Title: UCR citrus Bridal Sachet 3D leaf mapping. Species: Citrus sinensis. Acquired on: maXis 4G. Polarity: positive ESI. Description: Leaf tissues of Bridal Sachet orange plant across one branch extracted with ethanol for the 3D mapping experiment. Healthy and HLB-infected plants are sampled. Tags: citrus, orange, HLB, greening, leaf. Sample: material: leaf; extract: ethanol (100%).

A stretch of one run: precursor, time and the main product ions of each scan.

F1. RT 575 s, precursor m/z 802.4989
No.,mz,relative abundance
1,802.503,100
2,798.553,9
3,551.295,6
4,799.574,6
5,156.072,6
6,340.932,5
7,579.801,4
8,480.247,4
9,500.188,4
10,544.343,4
11,252.130,4
12,305.012,4
13,375.173,4
14,507.267,4
15,800.518,4
16,381.227,3
17,567.304,3
18,729.450,3

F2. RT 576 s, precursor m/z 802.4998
No.,mz,relative abundance
1,802.496,100
2,798.540,12
3,271.151,10
4,799.543,9
5,133.080,8
6,463.250,8
7,199.093,7
8,226.192,6
9,781.520,5
10,551.293,5
11,780.534,5
12,280.141,5
13,407.892,5
14,177.110,5
15,215.093,5
16,290.169,5
17,419.245,5
18,697.245,5

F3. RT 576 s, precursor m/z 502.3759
No.,mz,relative abundance
1,502.381,100
2,500.287,78
3,500.317,46
4,164.106,21
5,493.517,18
6,237.171,15
7,306.947,15
8,177.057,14
9,328.866,14
10,365.095,14
11,465.029,14
12,351.113,13
13,433.133,13
14,435.149,13
15,359.200,12
16,93.068,12
17,169.020,12
18,104.069,11

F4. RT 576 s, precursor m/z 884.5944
No.,mz,relative abundance
1,884.592,100
2,233.190,21
3,867.578,13
4,277.220,12
5,209.110,12
6,408.132,10
7,177.104,10
8,179.982,10
9,444.867,10
10,133.098,9
11,567.292,9
12,89.060,9
13,485.102,9
14,231.091,8
15,281.175,8
16,475.179,8
17,121.065,8
18,373.193,8

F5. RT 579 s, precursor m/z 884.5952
No.,mz,relative abundance
1,884.595,100
2,133.083,39
3,867.583,13
4,277.204,13
5,147.078,13
6,301.060,10
7,87.046,9
8,882.619,9
9,173.099,8
10,267.186,8
11,467.534,8
12,441.326,7
13,868.563,7
14,460.876,7
15,766.225,7
16,817.541,7
17,863.527,7
18,238.901,6

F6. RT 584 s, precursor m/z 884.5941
No.,mz,relative abundance
1,884.588,100
2,133.084,18
3,277.221,14
4,233.189,12
5,89.059,9
6,107.066,8
7,820.676,8
8,639.805,7
9,837.579,7
10,778.138,7
11,515.352,6
12,169.018,6
13,155.068,6
14,452.158,6
15,743.074,6
16,143.005,5
17,210.122,5
18,627.307,5

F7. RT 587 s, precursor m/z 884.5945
No.,mz,relative abundance
1,884.588,100
2,277.212,25
3,867.578,17
4,867.547,13
5,133.084,12
6,233.194,12
7,147.076,10
8,177.116,7
9,219.018,7
10,131.068,6
11,722.874,6
12,759.573,6
13,275.244,6
14,802.503,6
15,679.916,5
16,868.574,5
17,135.078,5
18,463.216,5

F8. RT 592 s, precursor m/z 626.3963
No.,mz,relative abundance
1,626.395,100
2,199.091,11
3,171.063,8
4,623.438,6
5,553.287,5
6,287.146,4
7,183.097,4
8,89.061,3
9,375.197,3
10,624.294,3
11,621.876,3
12,303.143,3
13,173.033,3
14,392.194,2
15,606.416,2
16,348.162,2
17,288.153,2
18,410.280,2

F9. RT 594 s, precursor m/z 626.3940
No.,mz,relative abundance
1,626.396,100
2,375.201,6
3,199.088,3
4,234.191,3
5,215.088,3
6,165.097,3
7,287.170,3
8,201.100,2
9,215.051,2
10,538.311,2
11,624.390,2
12,287.144,2
13,347.166,2
14,622.921,2
15,90.061,2
16,288.174,2
17,223.984,2
18,171.061,2

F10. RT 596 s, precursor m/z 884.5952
No.,mz,relative abundance
1,884.596,100
2,233.192,19
3,177.114,19
4,121.065,11
5,867.511,10
6,867.555,9
7,593.279,8
8,89.058,7
9,277.212,7
10,599.382,7
11,199.094,7
12,802.511,7
13,869.614,7
14,281.071,6
15,391.186,6
16,324.191,6
17,868.554,6
18,133.081,6

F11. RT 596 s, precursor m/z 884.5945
No.,mz,relative abundance
1,884.595,100
2,277.217,23
3,233.186,14
4,867.576,14
5,133.080,13
6,868.556,11
7,89.062,11
8,882.528,10
9,605.224,9
10,177.128,7
11,235.150,7
12,407.275,6
13,881.605,6
14,165.089,6
15,553.688,6
16,793.962,6
17,486.723,6
18,89.044,5

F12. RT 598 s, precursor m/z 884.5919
No.,mz,relative abundance
1,884.595,100
2,233.188,15
3,277.218,15
4,89.063,14
5,133.087,12
6,567.251,11
7,150.065,11
8,321.243,10
9,675.197,9
10,147.078,9
11,631.201,9
12,868.551,9
13,119.097,7
14,867.559,7
15,537.233,7
16,567.303,7
17,234.193,7
18,848.198,6

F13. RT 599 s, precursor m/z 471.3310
No.,mz,relative abundance
1,471.335,100
2,277.214,38
3,359.195,25
4,265.166,24
5,133.083,24
6,165.086,17
7,233.189,17
8,342.188,16
9,221.142,15
10,209.119,15
11,234.203,14
12,443.311,14
13,373.012,13
14,89.059,13
15,177.161,13
16,409.237,13
17,452.224,13
18,113.129,12

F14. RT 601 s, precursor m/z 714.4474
No.,mz,relative abundance
1,714.445,100
2,287.145,8
3,303.142,6
4,711.496,6
5,710.484,5
6,641.362,4
7,463.246,4
8,243.122,4
9,712.500,3
10,347.168,3
11,524.019,3
12,391.196,3
13,199.103,3
14,227.121,3
15,357.174,3
16,232.098,3
17,133.081,3
18,127.036,3

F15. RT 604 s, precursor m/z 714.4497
No.,mz,relative abundance
1,714.446,100
2,155.068,5
3,243.124,5
4,710.498,5
5,256.157,4
6,171.063,3
7,199.093,3
8,215.090,3
9,287.145,3
10,363.170,3
11,641.369,3
12,711.494,3
13,491.376,3
14,712.491,2
15,122.065,2
16,278.223,2
17,303.153,2
18,693.465,2

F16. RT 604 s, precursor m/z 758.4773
No.,mz,relative abundance
1,758.473,100
2,755.520,8
3,133.083,8
4,507.292,4
5,233.193,4
6,754.525,4
7,755.410,4
8,175.149,3
9,419.217,3
10,127.038,3
11,258.146,3
12,199.091,3
13,202.089,3
14,309.105,3
15,608.268,3
16,732.933,3
17,737.499,3
18,754.472,3

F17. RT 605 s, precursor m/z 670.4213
No.,mz,relative abundance
1,670.419,100
2,419.226,6
3,133.086,5
4,463.241,5
5,667.471,4
6,347.170,4
7,155.065,4
8,668.466,3
9,149.086,3
10,435.209,3
11,597.323,3
12,315.195,3
13,549.435,3
14,261.198,3
15,638.588,2
16,156.072,2
17,202.076,2
18,544.266,2

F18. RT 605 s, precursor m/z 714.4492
No.,mz,relative abundance
1,714.448,100
2,287.139,6
3,232.102,4
4,711.541,4
5,711.500,4
6,463.254,4
7,177.116,3
8,375.207,3
9,397.100,3
10,153.051,3
11,155.065,3
12,279.212,3
13,215.084,2
14,303.137,2
15,712.499,2
16,185.077,2
17,712.679,2
18,96.053,2

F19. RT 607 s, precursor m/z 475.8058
No.,mz,relative abundance
1,133.085,100
2,144.075,62
3,475.808,42
4,113.134,40
5,121.062,39
6,177.113,39
7,411.328,37
8,467.298,37
9,473.320,37
10,459.291,36
11,473.258,35
12,210.108,29
13,222.141,28
14,249.186,28
15,393.216,28
16,233.189,27
17,259.112,27
18,277.214,26

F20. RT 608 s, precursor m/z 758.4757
No.,mz,relative abundance
1,758.475,100
2,133.084,6
3,121.065,5
4,755.523,5
5,435.225,5
6,332.173,4
7,754.496,4
8,232.086,3
9,311.141,3
10,738.513,3
11,755.444,3
12,184.097,3
13,236.144,3
14,332.148,3
15,455.336,3
16,189.112,3
17,480.242,3
18,685.370,3

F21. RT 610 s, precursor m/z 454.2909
No.,mz,relative abundance
1,451.291,100
2,177.117,55
3,452.302,42
4,390.220,41
5,389.212,38
6,132.077,34
7,102.069,28
8,297.181,27
9,432.291,27
10,93.069,23
11,226.123,23
12,304.194,23
13,439.358,23
14,161.128,22
15,222.134,22
16,235.176,22
17,271.144,22
18,394.227,22

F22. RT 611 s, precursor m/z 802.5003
No.,mz,relative abundance
1,802.502,100
2,798.547,11
3,799.552,7
4,287.143,6
5,729.402,6
6,463.251,6
7,800.560,5
8,567.289,4
9,199.088,4
10,259.113,3
11,689.367,3
12,216.093,3
13,669.470,3
14,135.081,3
15,277.219,3
16,121.064,2
17,147.084,2
18,271.151,2

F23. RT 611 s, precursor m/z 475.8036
No.,mz,relative abundance
1,411.234,100
2,475.801,84
3,254.143,78
4,464.805,77
5,409.247,69
6,467.784,67
7,113.128,62
8,133.084,60
9,408.205,60
10,408.745,48
11,460.295,43
12,243.151,39
13,459.278,39
14,467.298,39
15,473.839,36
16,177.114,34
17,188.099,34
18,210.109,34

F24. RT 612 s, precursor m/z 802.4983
No.,mz,relative abundance
1,802.500,100
2,798.546,13
3,375.202,7
4,799.554,7
5,435.228,7
6,463.252,6
7,277.221,5
8,221.137,4
9,406.035,4
10,287.151,4
11,262.100,4
12,507.284,4
13,669.412,3
14,212.124,3
15,405.235,3
16,273.117,3
17,568.297,3
18,257.246,3

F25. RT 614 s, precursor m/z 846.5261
No.,mz,relative abundance
1,846.532,100
2,842.583,25
3,807.995,18
4,595.333,7
5,390.867,7
6,171.059,7
7,221.116,6
8,539.093,6
9,843.586,6
10,259.124,6
11,690.552,6
12,595.420,6
13,773.420,5
14,195.104,5
15,247.935,5
16,333.204,5
17,391.175,5
18,226.992,5

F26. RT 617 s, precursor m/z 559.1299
No.,mz,relative abundance
1,559.131,100
2,373.100,16
3,223.063,13
4,357.065,10
5,372.102,10
6,225.049,8
7,301.056,8
8,299.061,6
9,287.005,6
10,371.096,6
11,374.097,5
12,355.070,5
13,226.042,5
14,227.037,4
15,300.061,4
16,285.005,4
17,286.004,4
18,358.071,4

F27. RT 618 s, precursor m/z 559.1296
No.,mz,relative abundance
1,559.130,100
2,373.100,15
3,357.062,11
4,371.098,9
5,301.057,9
6,372.100,8
7,225.059,8
8,223.058,7
9,356.066,6
10,225.041,6
11,224.063,5
12,227.036,5
13,299.061,5
14,300.064,4
15,177.111,4
16,287.003,4
17,447.255,4
18,226.053,4

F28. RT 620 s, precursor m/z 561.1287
No.,mz,relative abundance
1,559.131,100
2,559.381,24
3,561.132,20
4,133.084,15
5,277.215,14
6,177.116,12
7,233.189,10
8,447.266,9
9,121.063,9
10,221.139,8
11,515.345,8
12,321.241,7
13,89.059,7
14,168.874,4
15,403.229,4
16,188.986,4
17,359.199,4
18,552.869,4

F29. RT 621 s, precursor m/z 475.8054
No.,mz,relative abundance
1,233.188,100
2,408.752,81
3,277.222,78
4,467.299,70
5,459.280,66
6,407.204,56
7,409.250,55
8,133.087,53
9,459.376,51
10,89.060,49
11,409.739,48
12,263.142,47
13,188.100,43
14,265.161,42
15,225.896,40
16,326.211,39
17,177.107,38
18,87.041,36

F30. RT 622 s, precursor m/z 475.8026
No.,mz,relative abundance
1,133.085,100
2,343.198,87
3,411.226,77
4,166.086,74
5,89.058,69
6,304.194,62
7,473.322,53
8,134.086,49
9,165.086,47
10,171.064,47
11,459.268,44
12,277.217,43
13,232.127,42
14,140.071,38
15,363.183,38
16,124.079,36
17,389.707,36
18,390.230,36

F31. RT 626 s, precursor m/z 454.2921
No.,mz,relative abundance
1,451.301,100
2,442.811,45
3,278.218,39
4,188.095,38
5,220.006,34
6,452.297,31
7,443.798,30
8,165.085,27
9,236.049,27
10,405.248,26
11,365.880,25
12,445.286,25
13,254.136,25
14,187.151,23
15,283.181,23
16,243.110,22
17,389.223,22
18,89.060,21

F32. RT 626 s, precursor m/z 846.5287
No.,mz,relative abundance
1,846.534,100
2,842.570,27
3,807.968,14
4,228.055,9
5,808.012,9
6,331.184,8
7,392.189,8
8,419.215,8
9,147.080,8
10,713.465,7
11,774.425,7
12,118.091,6
13,233.187,6
14,235.190,6
15,259.217,6
16,87.053,6
17,143.087,6
18,487.305,6

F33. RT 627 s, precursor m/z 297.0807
No.,mz,relative abundance
1,283.028,100
2,225.042,62
3,266.998,58
4,281.050,38
5,284.029,26
6,209.010,26
7,227.021,25
8,248.992,24
9,297.085,21
10,281.014,17
11,268.996,16
12,194.994,15
13,229.000,15
14,265.021,14
15,227.046,12
16,285.023,11
17,266.930,10
18,266.013,9

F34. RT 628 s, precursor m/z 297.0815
No.,mz,relative abundance
1,283.031,100
2,281.051,55
3,225.039,51
4,266.997,43
5,267.998,40
6,227.021,25
7,265.021,22
8,228.994,19
9,282.052,19
10,225.003,18
11,252.986,16
12,226.031,14
13,247.007,13
14,284.023,13
15,91.059,13
16,248.987,12
17,197.158,12
18,285.031,11

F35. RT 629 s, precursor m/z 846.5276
No.,mz,relative abundance
1,846.522,100
2,808.008,17
3,842.600,16
4,843.583,14
5,279.216,8
6,713.445,7
7,507.272,7
8,729.414,6
9,841.614,6
10,287.147,6
11,714.423,6
12,227.120,5
13,844.588,5
14,825.569,5
15,246.105,5
16,352.830,5
17,433.225,5
18,451.956,4

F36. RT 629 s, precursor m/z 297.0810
No.,mz,relative abundance
1,283.032,100
2,266.999,69
3,225.041,45
4,265.014,26
5,269.004,24
6,227.020,23
7,229.000,20
8,284.019,19
9,128.077,15
10,267.992,15
11,281.054,15
12,285.021,14
13,238.967,14
14,246.861,14
15,200.906,12
16,198.944,11
17,282.986,11
18,248.990,11

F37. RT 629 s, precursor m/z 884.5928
No.,mz,relative abundance
1,884.596,100
2,233.184,16
3,277.215,15
4,89.059,14
5,133.085,7
6,234.193,7
7,89.035,7
8,177.105,7
9,882.568,7
10,817.484,6
11,867.577,6
12,241.196,6
13,279.230,6
14,166.093,6
15,135.081,6
16,195.141,5
17,867.537,5
18,371.213,5

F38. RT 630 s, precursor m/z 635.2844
No.,mz,relative abundance
1,635.281,100
2,575.267,26
3,447.221,19
4,474.220,17
5,446.194,15
6,567.291,15
7,475.221,14
8,573.303,14
9,576.272,14
10,607.285,14
11,388.146,13
12,358.098,12
13,408.874,12
14,487.202,12
15,487.552,12
16,608.286,12
17,547.252,11
18,251.036,11

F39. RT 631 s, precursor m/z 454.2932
No.,mz,relative abundance
1,451.288,100
2,452.283,86
3,315.180,82
4,445.276,82
5,445.783,82
6,348.709,78
7,166.088,74
8,338.207,68
9,89.048,66
10,218.187,66
11,133.087,56
12,253.142,56
13,221.131,54
14,452.408,54
15,446.783,52
16,209.061,48
17,390.220,46
18,271.151,44

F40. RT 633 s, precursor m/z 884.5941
No.,mz,relative abundance
1,884.594,100
2,277.210,26
3,89.060,20
4,868.556,17
5,233.189,16
6,191.111,13
7,850.566,10
8,211.136,10
9,299.184,10
10,217.177,8
11,645.425,8
12,164.923,8
13,362.762,8
14,324.192,7
15,163.110,7
16,189.135,7
17,275.238,7
18,669.417,7

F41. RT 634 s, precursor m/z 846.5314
No.,mz,relative abundance
1,846.528,100
2,807.999,14
3,842.593,13
4,773.423,8
5,843.555,7
6,713.460,6
7,676.008,6
8,150.070,6
9,377.208,5
10,825.547,5
11,277.224,5
12,785.801,5
13,845.008,5
14,232.088,5
15,391.934,5
16,523.257,5
17,244.123,5
18,318.135,5

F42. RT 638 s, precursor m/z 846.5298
No.,mz,relative abundance
1,846.526,100
2,842.574,20
3,807.997,17
4,713.430,7
5,611.320,7
6,813.827,5
7,844.598,5
8,171.060,4
9,232.088,4
10,277.211,4
11,187.061,4
12,838.075,4
13,559.052,4
14,843.605,4
15,842.806,4
16,550.847,3
17,595.332,3
18,694.011,3

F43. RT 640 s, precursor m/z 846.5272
No.,mz,relative abundance
1,846.529,100
2,807.998,29
3,842.574,15
4,842.620,9
5,601.519,8
6,591.265,7
7,261.148,7
8,843.585,6
9,844.584,6
10,214.063,5
11,595.323,5
12,713.434,5
13,803.356,5
14,162.991,5
15,87.044,5
16,149.085,5
17,215.078,5
18,248.945,5

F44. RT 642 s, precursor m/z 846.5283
No.,mz,relative abundance
1,846.529,100
2,842.570,6
3,843.574,6
4,199.093,6
5,551.279,5
6,611.321,5
7,843.493,5
8,435.220,5
9,713.439,5
10,808.009,5
11,773.417,4
12,89.058,4
13,163.031,4
14,275.207,4
15,271.152,4
16,639.354,4
17,448.914,4
18,165.102,4

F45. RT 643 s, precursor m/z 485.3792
No.,mz,relative abundance
1,471.333,100
2,359.208,53
3,277.216,27
4,133.088,21
5,121.062,20
6,472.335,18
7,177.109,15
8,233.188,11
9,165.094,10
10,89.059,8
11,209.121,8
12,475.788,7
13,360.204,6
14,259.179,5
15,178.124,5
16,191.102,5
17,133.123,5
18,119.086,4

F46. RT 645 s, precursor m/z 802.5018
No.,mz,relative abundance
1,802.502,100
2,798.540,7
3,799.540,5
4,331.171,5
5,133.079,5
6,262.103,3
7,781.524,3
8,135.089,3
9,301.154,3
10,800.220,3
11,463.253,3
12,800.404,3
13,151.076,2
14,171.062,2
15,543.402,2
16,765.960,2
17,147.080,2
18,167.106,2

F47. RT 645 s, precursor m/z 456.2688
No.,mz,relative abundance
1,456.267,100
2,390.212,19
3,389.718,18
4,254.144,17
5,133.082,15
6,326.219,14
7,453.786,14
8,233.189,13
9,454.296,13
10,204.108,13
11,326.700,12
12,389.208,11
13,407.200,11
14,199.125,10
15,182.092,9
16,81.032,8
17,89.058,8
18,410.905,8

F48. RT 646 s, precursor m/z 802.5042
No.,mz,relative abundance
1,802.501,100
2,89.058,8
3,798.557,8
4,463.249,7
5,257.129,4
6,271.170,4
7,799.542,4
8,797.552,4
9,277.221,4
10,435.216,4
11,551.303,3
12,568.287,3
13,149.092,3
14,243.120,3
15,523.264,3
16,665.262,3
17,349.233,3
18,87.083,3

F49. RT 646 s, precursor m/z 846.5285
No.,mz,relative abundance
1,846.527,100
2,807.996,17
3,842.570,14
4,843.579,11
5,287.140,7
6,89.060,7
7,825.556,6
8,288.149,6
9,808.997,5
10,347.168,5
11,611.324,5
12,843.513,5
13,686.387,5
14,826.540,4
15,205.003,4
16,303.133,4
17,105.068,4
18,233.206,4

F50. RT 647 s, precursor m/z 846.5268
No.,mz,relative abundance
1,846.526,100
2,842.585,30
3,843.588,13
4,808.012,12
5,435.228,7
6,812.003,6
7,359.945,6
8,463.259,5
9,375.208,5
10,844.609,5
11,315.176,5
12,523.277,5
13,206.893,5
14,246.924,5
15,331.170,5
16,359.042,5
17,361.227,5
18,391.197,5

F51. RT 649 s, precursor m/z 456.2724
No.,mz,relative abundance
1,456.269,100
2,188.101,18
3,232.130,16
4,199.132,11
5,89.060,11
6,454.345,11
7,260.166,10
8,445.286,10
9,121.060,10
10,454.249,10
11,91.075,9
12,271.157,9
13,304.193,8
14,348.728,8
15,450.532,8
16,454.298,8
17,133.083,7
18,195.093,7

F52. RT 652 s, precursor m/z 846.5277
No.,mz,relative abundance
1,846.525,100
2,842.567,18
3,807.997,10
4,843.573,9
5,234.188,6
6,713.440,5
7,788.263,5
8,844.011,5
9,121.042,5
10,183.951,4
11,507.277,4
12,684.396,4
13,150.061,4
14,331.185,4
15,354.225,4
16,212.912,4
17,551.322,4
18,109.096,4

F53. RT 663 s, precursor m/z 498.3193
No.,mz,relative abundance
1,495.317,100
2,430.763,36
3,277.212,27
4,433.248,20
5,496.319,19
6,166.087,19
7,133.084,12
8,355.716,12
9,181.158,11
10,433.741,10
11,243.138,10
12,487.330,10
13,308.145,10
14,411.221,10
15,304.190,9
16,87.046,9
17,175.091,9
18,233.180,9

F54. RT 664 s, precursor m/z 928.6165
No.,mz,relative abundance
1,928.624,100
2,911.598,17
3,147.074,17
4,278.218,14
5,277.212,13
6,233.188,12
7,136.083,12
8,915.555,12
9,924.016,12
10,679.673,10
11,179.141,10
12,925.008,8
13,916.559,8
14,259.204,7
15,89.058,7
16,892.850,7
17,331.169,7
18,683.373,6

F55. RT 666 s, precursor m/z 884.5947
No.,mz,relative abundance
1,884.592,100
2,233.188,19
3,867.568,8
4,277.220,7
5,133.085,6
6,89.057,5
7,419.213,4
8,165.091,4
9,639.352,4
10,758.468,4
11,645.473,4
12,147.077,3
13,221.141,3
14,503.018,3
15,227.074,3
16,259.205,3
17,868.568,3
18,234.158,3

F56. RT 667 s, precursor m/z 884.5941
No.,mz,relative abundance
1,884.596,100
2,233.188,19
3,277.216,18
4,133.084,14
5,165.088,13
6,234.183,8
7,551.317,8
8,89.059,7
9,195.127,6
10,313.272,6
11,817.468,6
12,260.182,6
13,713.453,5
14,867.578,5
15,880.559,5
16,552.791,5
17,676.899,5
18,177.118,5

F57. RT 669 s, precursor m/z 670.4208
No.,mz,relative abundance
1,670.420,100
2,667.474,5
3,597.320,4
4,391.201,3
5,233.190,3
6,199.090,3
7,331.175,3
8,668.492,3
9,666.476,3
10,171.060,3
11,127.036,2
12,644.584,2
13,243.121,2
14,183.099,2
15,287.144,2
16,215.092,2
17,227.128,2
18,271.156,2

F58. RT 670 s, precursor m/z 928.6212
No.,mz,relative abundance
1,928.626,100
2,277.219,31
3,89.062,26
4,233.188,26
5,925.616,22
6,924.019,19
7,149.090,17
8,489.372,17
9,757.434,16
10,177.126,15
11,925.007,14
12,633.174,13
13,227.120,13
14,453.316,12
15,918.090,12
16,448.021,12
17,724.848,12
18,203.149,11

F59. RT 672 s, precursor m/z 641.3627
No.,mz,relative abundance
1,639.377,100
2,184.882,52
3,175.133,48
4,518.129,46
5,277.209,41
6,372.078,38
7,263.965,37
8,80.952,34
9,97.097,32
10,343.697,31
11,636.407,31
12,639.272,31
13,81.063,28
14,438.189,28
15,370.944,27
16,457.186,27
17,637.428,25
18,499.404,24

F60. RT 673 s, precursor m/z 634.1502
No.,mz,relative abundance
1,634.149,100
2,373.095,13
3,225.047,12
4,374.095,11
5,300.059,10
6,372.100,8
7,223.060,8
8,299.061,7
9,287.005,7
10,226.042,7
11,301.059,7
12,302.056,6
13,227.041,6
14,357.066,6
15,356.067,6
16,224.064,5
17,375.096,4
18,266.994,4

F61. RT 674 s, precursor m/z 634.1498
No.,mz,relative abundance
1,634.151,100
2,374.099,21
3,301.058,15
4,373.101,12
5,357.066,12
6,227.039,11
7,358.065,9
8,448.119,9
9,225.043,9
10,372.100,9
11,356.065,8
12,300.068,6
13,223.064,6
14,285.007,5
15,375.097,5
16,287.007,5
17,302.057,4
18,286.008,4

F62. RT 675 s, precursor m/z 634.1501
No.,mz,relative abundance
1,634.148,100
2,301.060,17
3,357.068,14
4,356.069,11
5,358.064,11
6,299.064,11
7,375.086,11
8,374.094,11
9,373.101,11
10,297.078,10
11,226.037,9
12,266.992,9
13,223.064,8
14,371.101,8
15,288.013,7
16,225.047,6
17,372.102,6
18,227.056,5

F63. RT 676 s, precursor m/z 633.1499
No.,mz,relative abundance
1,633.146,100
2,373.104,24
3,223.062,19
4,371.094,19
5,372.097,15
6,227.050,13
7,375.088,11
8,301.060,10
9,361.024,10
10,446.114,10
11,224.063,10
12,300.060,10
13,297.108,9
14,355.072,9
15,299.071,9
16,225.040,8
17,358.066,8
18,431.081,8

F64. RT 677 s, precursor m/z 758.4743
No.,mz,relative abundance
1,758.472,100
2,419.224,6
3,755.521,5
4,685.370,4
5,271.155,3
6,278.217,3
7,216.095,3
8,435.224,3
9,507.279,3
10,127.030,3
11,391.185,3
12,463.244,3
13,331.170,2
14,243.117,2
15,756.362,2
16,756.518,2
17,227.125,2
18,148.086,2

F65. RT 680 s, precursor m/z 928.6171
No.,mz,relative abundance
1,928.614,100
2,133.090,24
3,924.022,19
4,233.189,18
5,757.459,18
6,177.111,14
7,560.912,13
8,783.768,13
9,479.244,12
10,640.752,12
11,912.639,12
12,925.023,12
13,135.073,11
14,250.010,11
15,872.124,11
16,321.931,10
17,593.046,10
18,758.475,10

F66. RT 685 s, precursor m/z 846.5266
No.,mz,relative abundance
1,846.527,100
2,842.579,16
3,807.993,8
4,271.149,7
5,713.433,7
6,844.574,5
7,331.166,5
8,675.974,4
9,843.584,4
10,507.268,4
11,301.131,4
12,348.171,4
13,303.131,4
14,604.386,4
15,495.264,4
16,526.865,3
17,202.079,3
18,435.218,3

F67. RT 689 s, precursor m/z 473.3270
No.,mz,relative abundance
1,471.327,100
2,233.186,51
3,133.083,46
4,359.212,46
5,121.066,43
6,209.118,42
7,277.213,42
8,89.056,39
9,163.107,38
10,113.135,38
11,459.288,30
12,221.144,30
13,411.225,30
14,299.065,27
15,411.726,23
16,177.109,21
17,413.265,20
18,165.090,19

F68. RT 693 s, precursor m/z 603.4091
No.,mz,relative abundance
1,603.415,100
2,177.113,66
3,147.081,44
4,304.229,43
5,537.345,40
6,265.162,38
7,600.339,36
8,191.133,35
9,404.246,31
10,517.304,30
11,323.225,29
12,131.069,28
13,321.253,28
14,429.251,27
15,491.293,26
16,221.136,26
17,233.194,26
18,597.397,26

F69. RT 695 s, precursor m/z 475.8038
No.,mz,relative abundance
1,459.282,100
2,411.228,59
3,133.085,56
4,473.316,49
5,232.125,36
6,304.191,34
7,89.058,31
8,367.705,30
9,282.186,29
10,409.256,29
11,277.230,26
12,371.099,24
13,460.278,23
14,467.796,21
15,121.063,19
16,150.064,19
17,418.260,19
18,464.807,18

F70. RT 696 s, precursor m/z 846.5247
No.,mz,relative abundance
1,846.528,100
2,842.578,15
3,843.569,7
4,807.995,7
5,271.148,6
6,127.041,5
7,435.205,4
8,89.057,4
9,507.285,4
10,419.212,4
11,155.072,4
12,183.094,3
13,246.108,3
14,331.176,3
15,391.154,3
16,595.312,3
17,775.616,3
18,643.362,3

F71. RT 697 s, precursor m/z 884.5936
No.,mz,relative abundance
1,884.601,100
2,713.442,13
3,133.084,13
4,868.579,9
5,867.572,9
6,277.215,9
7,147.085,6
8,89.058,6
9,233.184,6
10,284.019,5
11,121.065,4
12,757.480,4
13,353.213,3
14,278.207,3
15,321.242,3
16,178.133,3
17,221.166,3
18,581.361,3

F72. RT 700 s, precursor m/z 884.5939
No.,mz,relative abundance
1,884.597,100
2,867.573,23
3,89.058,17
4,133.085,14
5,713.449,12
6,233.187,10
7,277.216,9
8,165.096,8
9,147.080,8
10,131.073,5
11,561.923,5
12,441.269,5
13,309.148,5
14,655.344,5
15,817.485,5
16,119.047,4
17,122.066,4
18,271.149,4

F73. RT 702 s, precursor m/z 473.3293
No.,mz,relative abundance
1,359.199,100
2,177.115,94
3,133.086,90
4,233.189,80
5,277.214,80
6,471.330,79
7,121.065,54
8,465.310,46
9,89.058,44
10,188.103,43
11,304.188,43
12,149.092,40
13,278.219,37
14,464.817,37
15,209.102,36
16,122.070,35
17,199.123,33
18,437.246,33

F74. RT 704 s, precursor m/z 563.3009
No.,mz,relative abundance
1,563.303,100
2,447.219,13
3,560.380,10
4,433.201,9
5,536.275,6
6,507.272,5
7,419.216,5
8,535.295,5
9,405.203,4
10,461.231,4
11,561.406,4
12,535.272,4
13,233.204,3
14,177.108,3
15,433.235,3
16,436.257,3
17,463.261,3
18,435.233,3
